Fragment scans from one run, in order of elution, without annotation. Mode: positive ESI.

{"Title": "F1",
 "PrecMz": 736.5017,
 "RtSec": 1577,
 "ions": [[226.952,1],[309.280,5],[310.283,1],[701.482,4],[701.984,3],[702.486,2],[702.986,1],[734.522,1],[736.502,100]]}

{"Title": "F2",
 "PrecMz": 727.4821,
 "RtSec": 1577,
 "ions": [[692.473,1],[692.977,1],[727.483,100]]}

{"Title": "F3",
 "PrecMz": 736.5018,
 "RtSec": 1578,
 "ions": [[309.279,6],[310.282,1],[701.480,1],[701.981,1],[736.502,100]]}

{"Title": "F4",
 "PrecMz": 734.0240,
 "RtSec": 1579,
 "ions": [[69.070,5],[81.070,3],[83.085,5],[95.086,3],[265.254,3],[309.279,100],[310.283,22],[353.305,3],[701.479,7],[701.978,5],[702.484,3],[734.025,10]]}

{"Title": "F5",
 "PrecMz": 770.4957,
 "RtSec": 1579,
 "ions": [[90.977,13],[158.965,3],[226.952,14],[294.939,3],[362.928,9],[430.915,9],[727.482,37],[728.487,25],[729.488,7],[736.502,100],[737.005,92],[737.506,39],[738.008,16],[738.511,4]]}

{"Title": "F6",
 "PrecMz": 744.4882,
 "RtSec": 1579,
 "ions": [[90.976,3],[226.953,3],[265.962,3],[708.462,3],[708.966,3],[714.490,9],[744.490,100]]}

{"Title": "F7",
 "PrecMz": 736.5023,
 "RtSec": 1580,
 "ions": [[309.280,6],[310.284,2],[736.503,100]]}

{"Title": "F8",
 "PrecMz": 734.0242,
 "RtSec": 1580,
 "ions": [[69.070,3],[81.069,3],[83.085,3],[95.085,3],[97.101,3],[226.952,3],[256.963,2],[271.152,3],[309.280,100],[310.283,23],[311.286,2],[595.417,2],[701.480,3],[734.024,8]]}

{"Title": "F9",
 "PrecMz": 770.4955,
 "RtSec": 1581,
 "ions": [[90.977,5],[158.964,3],[226.952,6],[362.927,5],[430.915,5],[727.482,18],[728.486,11],[729.489,4],[736.501,100],[737.004,87],[737.505,36],[738.007,13],[738.505,3]]}

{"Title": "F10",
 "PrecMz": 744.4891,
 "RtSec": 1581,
 "ions": [[226.953,2],[265.964,2],[309.280,3],[708.463,2],[714.491,6],[714.995,2],[742.507,2],[744.489,100]]}

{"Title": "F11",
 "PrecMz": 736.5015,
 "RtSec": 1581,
 "ions": [[309.280,7],[310.283,2],[736.502,100]]}

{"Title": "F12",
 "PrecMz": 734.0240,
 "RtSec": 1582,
 "ions": [[67.054,3],[69.070,4],[81.070,3],[83.086,4],[95.085,4],[97.101,2],[265.253,2],[271.152,3],[309.279,100],[310.283,22],[311.286,3],[353.307,2],[393.209,2],[734.024,7]]}

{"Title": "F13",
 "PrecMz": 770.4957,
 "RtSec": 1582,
 "ions": [[90.977,5],[158.964,3],[226.952,5],[362.927,4],[430.914,3],[727.481,17],[728.485,9],[729.490,3],[736.502,100],[737.003,87],[737.505,40],[738.007,14],[738.510,4]]}

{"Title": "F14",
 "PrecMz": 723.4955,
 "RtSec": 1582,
 "ions": [[283.262,3],[309.279,2],[705.495,1],[721.504,1],[723.495,100]]}

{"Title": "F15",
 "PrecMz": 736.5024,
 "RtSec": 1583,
 "ions": [[309.280,7],[310.283,2],[736.502,100]]}

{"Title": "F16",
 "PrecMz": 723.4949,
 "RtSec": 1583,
 "ions": [[283.263,2],[309.280,3],[721.017,1],[721.507,1],[723.494,100]]}

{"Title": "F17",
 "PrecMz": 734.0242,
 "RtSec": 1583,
 "ions": [[69.070,5],[81.070,3],[83.086,3],[95.086,3],[265.253,2],[271.151,2],[309.279,100],[310.282,22],[311.285,3],[393.210,3],[731.482,2],[731.981,3],[734.023,7]]}

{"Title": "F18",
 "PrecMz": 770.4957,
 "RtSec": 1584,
 "ions": [[90.977,4],[226.952,4],[362.926,3],[430.915,3],[727.483,11],[728.485,7],[736.502,100],[737.004,89],[737.506,40],[738.008,14],[738.508,3]]}

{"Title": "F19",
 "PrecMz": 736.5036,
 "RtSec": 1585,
 "ions": [[309.280,7],[310.283,2],[736.502,100]]}

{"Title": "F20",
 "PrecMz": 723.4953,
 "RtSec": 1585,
 "ions": [[226.953,1],[283.264,3],[309.280,2],[721.519,1],[723.494,100]]}

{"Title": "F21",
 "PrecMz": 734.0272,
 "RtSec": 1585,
 "ions": [[67.054,3],[69.070,4],[81.070,3],[83.085,4],[95.086,4],[97.101,3],[265.253,2],[271.152,3],[309.279,100],[310.283,19],[731.482,4],[731.982,3],[732.484,3],[734.024,8]]}

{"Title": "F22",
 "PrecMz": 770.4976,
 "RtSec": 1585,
 "ions": [[226.952,5],[362.927,3],[727.482,10],[728.485,6],[729.492,2],[736.502,100],[737.003,81],[737.505,38],[738.007,14],[738.511,3]]}

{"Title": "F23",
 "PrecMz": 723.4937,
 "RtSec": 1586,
 "ions": [[283.263,3],[284.267,1],[309.280,3],[310.282,1],[721.509,1],[723.494,100]]}

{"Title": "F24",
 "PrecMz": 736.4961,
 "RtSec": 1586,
 "ions": [[309.279,7],[310.283,1],[736.502,100]]}

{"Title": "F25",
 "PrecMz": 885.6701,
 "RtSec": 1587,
 "ions": [[885.671,100]]}

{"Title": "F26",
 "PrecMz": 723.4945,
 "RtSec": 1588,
 "ions": [[283.264,3],[284.268,1],[309.279,2],[310.283,1],[721.511,1],[723.494,100]]}

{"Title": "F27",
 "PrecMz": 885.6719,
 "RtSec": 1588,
 "ions": [[885.672,100]]}

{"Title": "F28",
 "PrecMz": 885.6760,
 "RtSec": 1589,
 "ions": [[885.674,100]]}

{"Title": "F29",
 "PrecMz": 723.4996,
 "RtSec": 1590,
 "ions": [[283.264,2],[284.266,1],[309.279,1],[310.283,1],[721.507,1],[723.494,100]]}

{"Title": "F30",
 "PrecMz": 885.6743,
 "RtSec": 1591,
 "ions": [[885.673,100]]}

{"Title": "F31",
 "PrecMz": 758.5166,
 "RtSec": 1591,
 "ions": [[309.279,3],[723.495,12],[723.998,12],[724.499,4],[758.516,100]]}

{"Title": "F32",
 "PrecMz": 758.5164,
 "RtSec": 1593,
 "ions": [[309.280,3],[723.493,3],[723.998,3],[724.497,2],[758.516,100]]}

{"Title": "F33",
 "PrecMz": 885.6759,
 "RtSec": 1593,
 "ions": [[885.674,100]]}

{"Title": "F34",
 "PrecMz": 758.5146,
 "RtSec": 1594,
 "ions": [[309.279,5],[310.283,1],[723.494,1],[723.995,1],[756.540,1],[758.515,100]]}

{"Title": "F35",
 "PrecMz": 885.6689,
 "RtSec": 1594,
 "ions": [[885.673,100]]}

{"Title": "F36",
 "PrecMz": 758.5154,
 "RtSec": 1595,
 "ions": [[309.280,4],[310.283,1],[758.515,100]]}

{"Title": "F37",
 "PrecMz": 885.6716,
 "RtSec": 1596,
 "ions": [[885.673,100]]}

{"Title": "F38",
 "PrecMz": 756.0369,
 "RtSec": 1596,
 "ions": [[83.085,8],[309.279,100],[310.283,21],[756.038,16]]}

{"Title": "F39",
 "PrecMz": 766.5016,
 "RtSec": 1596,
 "ions": [[727.483,7],[736.498,6],[766.503,100]]}

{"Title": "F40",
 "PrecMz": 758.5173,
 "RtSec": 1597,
 "ions": [[309.279,4],[310.282,1],[758.516,100]]}

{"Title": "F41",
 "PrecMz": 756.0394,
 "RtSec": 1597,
 "ions": [[69.070,6],[309.279,100],[310.283,25],[756.036,14]]}

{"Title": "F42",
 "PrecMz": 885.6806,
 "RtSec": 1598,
 "ions": [[885.673,100]]}

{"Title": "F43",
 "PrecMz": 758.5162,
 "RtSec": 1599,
 "ions": [[309.279,5],[310.282,1],[756.544,1],[758.516,100]]}

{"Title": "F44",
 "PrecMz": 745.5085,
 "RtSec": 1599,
 "ions": [[744.992,3],[745.508,100],[745.598,3]]}

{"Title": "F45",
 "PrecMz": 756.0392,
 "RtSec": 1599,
 "ions": [[69.070,4],[81.070,6],[309.280,100],[310.283,16],[756.038,14]]}

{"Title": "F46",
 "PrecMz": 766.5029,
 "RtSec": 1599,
 "ions": [[736.500,4],[766.502,100]]}

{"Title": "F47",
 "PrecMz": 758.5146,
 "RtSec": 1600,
 "ions": [[309.279,4],[310.283,1],[758.515,100]]}

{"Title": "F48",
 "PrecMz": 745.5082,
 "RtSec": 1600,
 "ions": [[283.262,2],[745.506,100]]}

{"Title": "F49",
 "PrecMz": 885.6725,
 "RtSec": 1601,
 "ions": [[885.673,100]]}

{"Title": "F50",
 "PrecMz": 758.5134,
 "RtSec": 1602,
 "ions": [[309.279,5],[310.283,1],[758.516,100]]}

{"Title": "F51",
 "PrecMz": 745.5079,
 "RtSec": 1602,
 "ions": [[283.264,3],[309.280,2],[745.508,100]]}

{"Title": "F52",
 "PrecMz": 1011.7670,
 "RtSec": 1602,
 "ions": [[1011.767,100]]}

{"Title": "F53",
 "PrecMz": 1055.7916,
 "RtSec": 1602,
 "ions": [[1055.794,100]]}

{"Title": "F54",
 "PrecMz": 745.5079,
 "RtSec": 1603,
 "ions": [[283.264,2],[745.507,100]]}

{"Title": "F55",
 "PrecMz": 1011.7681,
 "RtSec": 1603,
 "ions": [[1011.769,100]]}

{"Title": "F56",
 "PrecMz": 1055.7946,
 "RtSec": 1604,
 "ions": [[773.537,3],[1055.793,100]]}

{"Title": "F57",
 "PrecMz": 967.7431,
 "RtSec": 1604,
 "ions": [[967.742,100]]}

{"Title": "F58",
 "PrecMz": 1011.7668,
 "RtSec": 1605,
 "ions": [[1011.769,100]]}

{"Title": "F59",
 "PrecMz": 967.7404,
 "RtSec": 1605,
 "ions": [[967.743,100]]}

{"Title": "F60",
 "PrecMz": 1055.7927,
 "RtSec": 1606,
 "ions": [[773.538,3],[1055.795,100]]}

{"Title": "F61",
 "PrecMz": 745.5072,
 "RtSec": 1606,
 "ions": [[283.264,3],[309.279,2],[745.509,100]]}

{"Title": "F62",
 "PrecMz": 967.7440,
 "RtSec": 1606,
 "ions": [[967.742,100]]}

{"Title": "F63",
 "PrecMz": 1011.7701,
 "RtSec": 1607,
 "ions": [[1011.768,100]]}

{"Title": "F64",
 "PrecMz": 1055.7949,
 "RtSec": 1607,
 "ions": [[1055.795,100]]}

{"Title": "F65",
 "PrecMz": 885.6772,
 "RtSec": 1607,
 "ions": [[885.673,100]]}

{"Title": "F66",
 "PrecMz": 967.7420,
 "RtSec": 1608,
 "ions": [[967.742,100]]}

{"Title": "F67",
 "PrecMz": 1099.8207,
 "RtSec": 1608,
 "ions": [[815.551,5],[1099.820,100]]}

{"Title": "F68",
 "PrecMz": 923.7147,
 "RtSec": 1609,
 "ions": [[160.006,4],[200.062,4],[315.030,5],[325.022,4],[921.620,4],[923.716,100]]}

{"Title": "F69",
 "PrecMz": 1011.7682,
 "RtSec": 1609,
 "ions": [[1011.769,100]]}

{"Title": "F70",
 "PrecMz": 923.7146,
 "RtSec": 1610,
 "ions": [[200.062,6],[315.030,4],[325.025,4],[923.716,100]]}

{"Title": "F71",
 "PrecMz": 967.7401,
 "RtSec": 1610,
 "ions": [[967.741,100]]}

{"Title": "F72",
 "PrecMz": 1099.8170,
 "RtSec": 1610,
 "ions": [[815.549,5],[1099.819,100]]}

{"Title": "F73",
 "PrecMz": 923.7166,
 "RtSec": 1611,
 "ions": [[200.062,6],[315.029,4],[325.025,3],[923.716,100]]}

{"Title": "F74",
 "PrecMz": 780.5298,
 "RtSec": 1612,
 "ions": [[309.280,4],[780.528,100]]}

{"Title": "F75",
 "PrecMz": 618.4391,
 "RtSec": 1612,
 "ions": [[583.919,4],[618.439,100]]}

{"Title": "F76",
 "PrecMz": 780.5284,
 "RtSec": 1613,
 "ions": [[309.281,4],[780.528,100]]}

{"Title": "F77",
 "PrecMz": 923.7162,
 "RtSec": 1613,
 "ions": [[200.062,5],[315.029,2],[325.025,4],[923.716,100]]}

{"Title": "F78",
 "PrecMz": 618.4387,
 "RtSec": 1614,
 "ions": [[583.415,4],[618.439,100]]}

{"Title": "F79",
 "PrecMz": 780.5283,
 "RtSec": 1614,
 "ions": [[309.279,4],[310.281,1],[778.551,1],[780.528,100]]}

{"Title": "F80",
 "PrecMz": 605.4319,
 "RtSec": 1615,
 "ions": [[90.976,3],[226.952,6],[265.963,7],[603.408,3],[605.430,100]]}

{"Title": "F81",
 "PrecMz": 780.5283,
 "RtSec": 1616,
 "ions": [[309.279,5],[310.281,1],[778.054,1],[778.557,1],[780.528,100]]}

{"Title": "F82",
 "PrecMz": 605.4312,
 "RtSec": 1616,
 "ions": [[226.953,4],[265.962,5],[603.409,2],[605.430,100]]}

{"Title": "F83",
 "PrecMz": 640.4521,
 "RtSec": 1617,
 "ions": [[605.429,4],[605.935,3],[640.452,100]]}

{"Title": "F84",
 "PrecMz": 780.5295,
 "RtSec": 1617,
 "ions": [[309.280,5],[310.282,1],[778.050,1],[778.556,1],[780.528,100]]}

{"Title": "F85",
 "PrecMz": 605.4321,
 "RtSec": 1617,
 "ions": [[265.964,3],[605.430,100]]}

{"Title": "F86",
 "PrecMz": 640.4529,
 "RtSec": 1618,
 "ions": [[605.428,4],[605.931,3],[640.451,100]]}

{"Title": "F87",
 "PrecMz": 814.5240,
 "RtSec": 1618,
 "ions": [[780.529,100],[781.031,92],[781.533,43],[782.031,15],[782.537,4]]}

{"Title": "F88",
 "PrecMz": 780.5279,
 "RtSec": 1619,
 "ions": [[309.280,6],[310.283,1],[778.053,1],[778.553,1],[780.529,100]]}

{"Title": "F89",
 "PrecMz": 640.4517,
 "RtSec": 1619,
 "ions": [[605.431,3],[605.935,2],[640.453,100]]}

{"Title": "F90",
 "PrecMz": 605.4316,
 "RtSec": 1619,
 "ions": [[90.977,1],[226.951,2],[265.964,2],[605.431,100]]}

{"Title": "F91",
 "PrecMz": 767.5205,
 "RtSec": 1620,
 "ions": [[90.977,3],[226.951,5],[309.278,3],[362.929,4],[430.914,3],[765.539,3],[767.520,100]]}

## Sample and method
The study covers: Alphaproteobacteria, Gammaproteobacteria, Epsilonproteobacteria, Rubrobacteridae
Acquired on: maXis
Material: bacterial cells
Extract: acetone extract of biomass
Method: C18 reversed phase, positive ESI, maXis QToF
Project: A metabolomics toolbox to assess and compare the metabolic potential of unexplored recalcitrant bacteria
Tags: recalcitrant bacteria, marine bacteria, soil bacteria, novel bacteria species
